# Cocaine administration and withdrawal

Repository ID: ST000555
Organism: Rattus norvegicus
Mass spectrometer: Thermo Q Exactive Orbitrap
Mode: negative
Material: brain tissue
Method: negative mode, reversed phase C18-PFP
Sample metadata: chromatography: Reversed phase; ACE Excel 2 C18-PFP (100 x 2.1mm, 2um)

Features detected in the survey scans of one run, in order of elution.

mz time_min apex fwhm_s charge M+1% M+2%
986.7 6.24 9.0e3 3 - - -
962.7 6.24 8.8e3 4 - - -
973.0 6.24 8.2e3 2 - - -
976.2 6.24 6.1e3 7 - - -
919.4 6.24 6.0e3 4 - - -
998.1 6.24 5.7e3 4 1 87 -
949.4 6.24 5.5e3 2 - - -
914.6 6.25 1.9e4 8 - - -
958.1 6.25 1.7e4 2 - - -
960.2 6.25 1.1e4 2 - - -
941.6 6.25 1.0e4 4 - - -
962.2 6.25 9.6e3 5 - - -
867.5 6.25 6.2e3 4 - - -
752.3 6.25 6.1e3 3 - - -
670.8 6.25 5.3e3 6 - - -
272.8 6.26 1.7e4 5 1 7 -
988.0 6.26 1.1e4 2 - - -
339.4 6.26 9.4e3 7 1 31 -
953.8 6.26 8.2e3 2 - - -
158.1 6.26 7.2e3 7 - - -
753.9 6.26 6.4e3 4 - - -
326.5 6.26 5.3e3 2 - - -
334.7 6.27 3.2e4 5 - - -
356.8 6.27 2.8e4 5 - - -
440.6 6.27 2.6e4 5 - - -
250.7 6.27 2.5e4 6 - - -
185.0 6.27 1.7e4 7 - - -
824.8 6.27 1.7e4 2 - - -
930.7 6.27 1.5e4 2 - - -
348.0 6.27 1.1e4 5 - - -
966.5 6.27 1.0e4 1 - - -
167.0 6.27 9.5e3 9 - - -
348.8 6.27 8.0e3 2 - - -
206.8 6.27 6.8e3 8 - - -
416.9 6.27 6.0e3 6 - - -
454.6 6.27 5.7e3 5 - - -
696.5 6.27 5.7e3 2 - - -
484.7 6.27 2.4e4 4 - - -
101.0 6.27 1.8e4 11 - - -
506.9 6.27 1.4e4 4 1 16 -
